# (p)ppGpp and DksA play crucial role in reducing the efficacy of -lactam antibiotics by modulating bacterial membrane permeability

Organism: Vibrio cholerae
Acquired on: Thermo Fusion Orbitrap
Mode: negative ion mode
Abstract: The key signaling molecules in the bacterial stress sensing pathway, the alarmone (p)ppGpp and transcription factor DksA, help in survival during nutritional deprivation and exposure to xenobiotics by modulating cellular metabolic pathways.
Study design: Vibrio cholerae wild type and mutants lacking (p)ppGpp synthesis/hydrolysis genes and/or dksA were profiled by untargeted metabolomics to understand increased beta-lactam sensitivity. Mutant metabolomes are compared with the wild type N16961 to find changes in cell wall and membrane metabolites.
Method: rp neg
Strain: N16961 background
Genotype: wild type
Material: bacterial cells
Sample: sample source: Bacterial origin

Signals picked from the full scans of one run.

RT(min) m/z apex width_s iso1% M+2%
7.25 76.988 4.4e3 122 - -
7.25 134.894 4.3e3 46 - -
7.25 289.886 3.4e3 21 - -
7.25 138.907 3.2e3 25 - -
7.28 230.956 2.4e4 239 - -
7.28 90.992 1.8e4 12 - -
7.28 199.059 1.2e4 9 - -
7.28 302.899 5.6e3 142 - -
7.28 113.926 3.9e3 34 - -
7.28 186.982 3.5e3 23 - -
7.31 167.035 1.0e4 11 - -
7.31 884.510 9.9e3 7 - -
7.31 187.934 4.8e3 21 - -
7.31 114.019 4.8e3 73 - -
7.31 125.024 3.9e3 25 - -
7.31 127.002 3.9e3 7 - -
7.31 378.167 3.8e3 9 - -
7.31 554.891 3.4e3 23 - -
7.31 193.035 3.4e3 14 - -
7.34 343.894 1.1e4 200 - -
7.34 187.061 7.2e3 7 - -
7.37 251.060 6.0e3 9 - -
7.37 660.824 3.3e3 30 - -
7.37 667.858 3.2e3 27 - -
7.37 151.040 3.1e3 11 - -
7.37 203.937 3.0e3 16 - -
7.40 234.984 4.8e3 27 - -
7.40 229.937 4.3e3 23 - -
7.40 222.984 4.2e3 37 - -
7.40 237.930 4.0e3 14 - -
7.40 192.959 3.7e3 58 - -
7.43 130.944 3.5e4 23 - -
7.43 328.224 8.7e3 11 - -
7.43 520.838 5.5e3 37 - -
7.43 184.950 4.5e3 27 - -
7.43 209.949 4.4e3 19 - -
7.43 417.900 4.1e3 19 - -
7.43 248.999 3.5e3 12 - -
7.43 122.894 3.5e3 25 - -
7.43 193.051 3.0e3 9 - -
7.46 170.833 2.2e4 238 - -
7.46 713.345 1.1e4 5 - -
7.46 225.927 5.4e3 106 - -
7.46 500.853 4.0e3 27 - -
7.46 589.842 4.0e3 12 - -
7.46 243.947 3.9e3 108 - -
7.49 280.938 7.9e3 108 - -
7.49 136.863 6.9e3 39 - -
7.49 200.998 5.9e3 89 - -
7.49 588.825 5.0e3 78 - -
7.49 181.976 4.7e3 18 - -
7.49 153.056 2.9e3 11 - -
7.52 90.993 1.4e4 14 - -
7.52 332.922 7.3e3 83 - -
7.52 126.979 4.4e3 50 - -
7.52 147.970 4.3e3 48 - -
7.52 374.833 4.2e3 60 - -
7.52 159.986 3.1e3 7 - -
7.55 91.013 1.5e4 11 - -
7.55 204.957 1.0e4 149 - -
7.55 91.015 9.9e3 7 - -
7.55 456.862 7.6e3 99 - -
7.55 369.019 5.1e3 30 - -
7.55 176.960 4.8e3 152 - -
7.55 339.878 3.6e3 30 - -
7.55 480.886 3.3e3 14 - -
7.55 124.040 3.2e3 12 - -
7.55 388.891 3.1e3 21 - -
7.58 174.829 5.5e3 23 - -
7.58 640.840 3.7e3 21 - -
7.61 148.970 1.6e4 312 - -
7.61 323.035 1.4e4 11 - -
7.61 90.995 1.3e4 27 - -
7.61 179.035 1.1e4 25 - -
7.61 91.012 8.4e3 18 - -
7.61 172.958 6.9e3 106 - -
7.61 421.884 3.9e3 14 - -
7.61 160.844 3.3e3 12 - -
7.64 168.836 1.6e4 177 - -
7.64 229.156 1.6e4 7 - -
7.64 199.098 5.4e3 19 - -
7.67 111.020 3.0e4 420 - -
7.67 181.917 8.8e3 119 - -
7.67 279.867 4.5e3 9 - -
7.67 156.930 3.8e3 21 - -
7.67 345.038 3.0e3 12 - -
7.67 105.019 3.0e3 11 - -
7.69 182.989 3.5e4 62 - -
7.69 146.961 2.0e4 21 - -
7.69 90.993 1.9e4 30 - -
7.69 228.994 1.7e4 44 - -
7.69 342.240 7.3e3 14 - -
7.69 245.984 6.4e3 43 - -
7.69 412.899 5.7e3 78 - -
7.69 265.011 5.4e3 58 - -
7.69 548.874 5.4e3 12 - -
7.69 277.991 4.9e3 18 - -
7.69 276.924 4.5e3 19 - -
7.69 229.937 3.9e3 14 - -
7.72 233.002 1.0e4 19 - -
7.72 118.992 6.6e3 46 - -
7.72 468.897 5.6e3 67 - -
7.72 164.035 4.8e3 18 - -
7.72 252.974 4.1e3 12 - -
7.72 235.020 4.1e3 16 - -
7.75 91.235 8.2e3 16 - -
7.75 592.837 5.7e3 89 - -
7.78 219.031 1.8e4 11 - -
7.78 195.064 1.6e4 7 - -
7.78 290.971 7.1e3 16 - -
7.78 174.829 5.8e3 37 - -
7.78 315.878 5.5e3 43 - -
7.78 192.959 4.7e3 21 - -
7.78 254.939 3.9e3 19 - -
7.78 308.982 3.8e3 14 - -
7.78 153.900 3.7e3 34 - -
7.81 514.325 3.3e4 7 - -
7.81 138.020 2.9e4 9 - -
7.81 199.043 8.0e3 7 - -
7.81 178.994 6.4e3 50 - -
7.81 347.135 5.8e3 7 - -
7.81 447.919 4.9e3 39 - -
7.81 244.972 4.8e3 9 - -
7.81 90.774 4.5e3 16 - -
7.81 329.849 3.7e3 23 - -
7.84 372.214 3.2e4 7 - -
7.84 154.974 3.1e4 105 - -
7.84 157.087 1.1e4 14 - -
7.84 188.998 9.9e3 85 - -
7.84 214.995 9.2e3 34 - -
7.84 224.979 4.6e3 11 - -
7.84 186.982 4.2e3 12 - -
7.87 196.984 1.4e4 59 - -
7.87 191.014 1.2e4 78 - -
7.87 304.914 8.9e3 103 - -
7.87 285.001 8.7e3 76 - -
7.87 155.010 6.5e3 96 - -
7.87 261.000 5.5e3 14 - -
7.87 159.103 5.1e3 23 - -
7.87 252.994 4.5e3 30 - -
7.87 126.979 3.8e3 12 - -
7.90 317.007 1.1e4 62 - -
7.90 208.937 1.1e4 188 - -
7.90 127.076 1.0e4 12 - -
7.90 317.952 6.4e3 66 - -
7.90 205.029 6.2e3 35 - -
7.90 432.866 5.1e3 35 - -
7.90 249.905 5.1e3 34 - -
7.93 143.071 1.1e4 184 - -
7.93 424.912 8.3e3 19 - -
7.93 340.900 8.2e3 41 - -
7.93 230.900 5.3e3 66 - -
7.93 307.891 4.1e3 18 - -
7.96 199.000 1.4e4 28 - -
7.96 598.854 8.2e3 121 - -
7.96 212.998 6.6e3 30 - -
7.96 576.864 5.4e3 73 - -
7.96 267.010 5.4e3 64 - -
7.96 417.900 4.9e3 16 - -
7.96 234.984 4.3e3 9 - -
7.96 155.071 4.0e3 12 - -
7.99 269.103 2.1e4 9 - -
7.99 292.006 1.2e4 76 - -
7.99 168.030 8.8e3 32 - -
7.99 343.979 6.7e3 46 - -
7.99 521.855 5.5e3 43 - -
7.99 234.912 4.4e3 25 - -
7.99 113.926 4.2e3 12 - -
7.99 306.022 3.9e3 19 - -
7.99 218.982 3.9e3 18 - -
8.02 91.014 1.5e4 12 - -
8.02 169.008 6.7e3 23 - -
8.02 172.832 5.3e3 120 - -
8.05 327.921 1.9e4 151 - -
8.05 90.993 1.2e4 25 - -
8.05 269.006 1.1e4 85 - -
8.05 363.029 7.4e3 59 - -
8.05 154.933 6.2e3 76 - -
8.05 307.022 5.2e3 11 - -
8.05 667.858 3.6e3 14 - -
8.08 211.000 2.6e4 71 - -
8.08 223.020 1.9e4 57 - -
8.08 145.051 1.6e4 75 - -
8.08 216.993 1.6e4 12 - -
8.08 230.987 1.6e4 18 - -
8.08 289.012 1.3e4 59 - -
8.08 217.108 1.2e4 7 - -
8.08 224.999 9.0e3 59 - -
8.08 173.003 8.1e3 50 - -
8.08 372.994 5.8e3 37 - -
8.08 227.967 5.4e3 101 - -
8.08 408.887 5.3e3 71 - -
8.08 356.924 5.0e3 16 - -
8.08 243.947 4.6e3 19 - -
8.08 381.868 4.3e3 19 - -
8.11 153.056 1.8e4 7 - -
8.11 197.046 1.8e4 7 - -
8.11 152.997 1.7e4 12 - -
8.11 91.014 1.5e4 18 - -
8.11 221.004 1.3e4 60 - -
